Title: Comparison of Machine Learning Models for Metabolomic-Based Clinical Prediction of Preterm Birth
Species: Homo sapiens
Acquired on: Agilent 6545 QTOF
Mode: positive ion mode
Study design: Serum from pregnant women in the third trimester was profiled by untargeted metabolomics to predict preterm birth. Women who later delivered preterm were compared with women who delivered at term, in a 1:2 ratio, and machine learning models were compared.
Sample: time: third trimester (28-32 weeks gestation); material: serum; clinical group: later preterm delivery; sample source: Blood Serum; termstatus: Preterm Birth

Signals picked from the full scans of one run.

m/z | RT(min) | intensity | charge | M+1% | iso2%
377.213 | 4.68 | 2.7e4 | 1 | 13 | 2
721.425 | 4.69 | 5.4e4 | 1 | 32 | 5
269.099 | 4.71 | 1.5e4 | 1 | 8 | -
251.131 | 4.71 | 1.3e4 | 1 | 10 | -
267.120 | 4.71 | 6.5e3 | 1 | 11 | -
313.154 | 4.72 | 2.6e5 | 1 | 16 | 1
143.118 | 4.72 | 9.5e3 | 1 | 7 | -
569.313 | 4.72 | 1.3e4 | 1 | 19 | 5
120.080 | 4.72 | 9.7e3 | - | - | -
303.177 | 4.74 | 3.8e4 | 1 | 10 | 1
832.493 | 4.75 | 3.3e4 | 1 | 35 | 7
139.075 | 4.81 | 1.7e4 | 1 | 6 | -
249.109 | 4.83 | 1.5e4 | 1 | 11 | -
181.083 | 4.83 | 8.0e3 | - | - | -
421.239 | 4.84 | 1.5e4 | 1 | 14 | -
194.115 | 4.84 | 8.5e3 | - | - | -
241.105 | 4.85 | 3.8e4 | 1 | 7 | -
273.130 | 4.85 | 6.6e3 | 1 | 11 | -
225.073 | 4.86 | 4.7e4 | 1 | 7 | -
943.561 | 4.86 | 1.5e4 | 1 | 45 | 10
116.107 | 4.87 | 2.5e4 | 1 | 6 | -
153.055 | 4.90 | 6.6e3 | 1 | 8 | -
239.125 | 4.91 | 1.2e4 | 1 | 10 | -
347.203 | 4.91 | 4.5e4 | 1 | 11 | 2
191.067 | 4.96 | 9.8e3 | 1 | 9 | -
205.083 | 4.96 | 1.4e4 | 1 | 9 | -
465.265 | 4.98 | 8.1e3 | 1 | 18 | -
193.084 | 5.05 | 3.2e4 | 1 | 7 | 1
205.083 | 5.06 | 1.3e4 | - | - | -
271.151 | 5.06 | 1.8e4 | 1 | 10 | -
391.229 | 5.07 | 3.9e4 | 1 | 12 | 2
241.104 | 5.09 | 1.8e4 | 1 | 7 | -
273.167 | 5.10 | 2.9e5 | 1 | 9 | 1
128.107 | 5.10 | 8.3e4 | 1 | 4 | -
142.123 | 5.20 | 7.8e4 | 1 | 5 | -
306.159 | 5.20 | 2.2e4 | 1 | 15 | 2
435.255 | 5.21 | 2.6e4 | 1 | 14 | -
271.115 | 5.22 | 3.9e4 | 1 | 7 | -
251.125 | 5.22 | 1.0e4 | 1 | 10 | -
317.192 | 5.23 | 1.7e4 | 1 | 11 | -
207.099 | 5.23 | 1.3e4 | 1 | 8 | -
229.141 | 5.24 | 4.2e5 | 1 | 8 | 1
239.089 | 5.25 | 9.8e4 | 1 | 7 | -
240.149 | 5.26 | 7.6e4 | 1 | 11 | 1
324.170 | 5.26 | 8.9e4 | 1 | 15 | 1
709.776 | 5.26 | 1.7e4 | 2 | 67 | -
698.785 | 5.26 | 1.4e4 | 2 | 71 | -
717.758 | 5.26 | 1.3e4 | 2 | 64 | -
720.767 | 5.26 | 1.3e4 | 2 | 65 | -
218.165 | 5.28 | 3.0e4 | 1 | 11 | -
297.130 | 5.29 | 1.7e4 | 1 | 10 | -
479.281 | 5.33 | 1.6e4 | 1 | 18 | -
283.154 | 5.35 | 8.7e3 | 1 | 14 | -
361.219 | 5.37 | 3.0e4 | 1 | 12 | -
325.125 | 5.37 | 1.1e4 | 1 | 11 | -
227.125 | 5.37 | 8.1e3 | 1 | 10 | -
218.212 | 5.39 | 8.8e4 | 1 | 9 | 1
285.130 | 5.41 | 1.0e5 | 1 | 8 | 1
111.080 | 5.42 | 8.2e3 | - | - | -
523.307 | 5.45 | 9.5e3 | 1 | 20 | 4
185.115 | 5.45 | 3.3e5 | 1 | 6 | 1
324.170 | 5.48 | 1.8e5 | 1 | 16 | 1
193.084 | 5.49 | 2.8e4 | 1 | 7 | -
405.245 | 5.51 | 3.6e4 | 1 | 12 | 2
313.162 | 5.51 | 1.1e5 | 1 | 10 | 1
273.169 | 5.51 | 9.0e3 | 1 | 13 | -
255.120 | 5.54 | 1.7e5 | 1 | 8 | -
257.136 | 5.58 | 1.4e5 | 1 | 7 | 1
269.135 | 5.58 | 2.6e4 | 1 | 8 | -
241.068 | 5.59 | 1.2e4 | 1 | 6 | -
449.271 | 5.61 | 3.1e4 | 1 | 14 | 3
209.201 | 5.61 | 1.9e4 | 1 | 11 | -
249.109 | 5.61 | 7.3e3 | 1 | 12 | -
195.099 | 5.64 | 4.7e4 | 1 | 7 | -
251.138 | 5.68 | 1.5e4 | 1 | 10 | -
128.107 | 5.69 | 1.1e4 | 1 | 7 | -
220.131 | 5.70 | 7.6e3 | 1 | 12 | -
493.297 | 5.71 | 2.4e4 | 1 | 16 | -
229.141 | 5.72 | 1.5e5 | 1 | 6 | 1
179.104 | 5.72 | 6.8e3 | 1 | 10 | -
333.143 | 5.74 | 8.4e3 | 1 | 18 | 5
285.167 | 5.77 | 6.1e4 | 1 | 8 | 1
255.120 | 5.77 | 1.6e4 | 1 | 8 | -
205.060 | 5.78 | 8.7e4 | 1 | 4 | 1
331.208 | 5.78 | 8.2e4 | 1 | 10 | -
183.078 | 5.78 | 1.0e4 | 1 | 7 | -
537.323 | 5.80 | 1.6e4 | - | - | -
200.128 | 5.83 | 9.6e3 | 1 | 11 | -
305.161 | 5.85 | 3.2e4 | 2 | 24 | -
275.079 | 5.85 | 2.1e4 | 1 | 8 | -
210.102 | 5.85 | 7.4e4 | 2 | 15 | -
213.110 | 5.85 | 3.2e4 | 1 | 6 | -
131.001 | 5.85 | 1.2e4 | - | - | -
465.199 | 5.85 | 1.1e4 | 1 | 15 | 3
135.554 | 5.86 | 1.3e4 | - | - | -
173.117 | 5.86 | 1.2e4 | 1 | 8 | -
375.234 | 5.86 | 1.2e4 | 1 | 16 | 3
581.349 | 5.89 | 1.0e4 | - | - | -
130.123 | 5.91 | 9.4e4 | 1 | 5 | -
171.149 | 5.91 | 1.3e5 | 1 | 7 | -
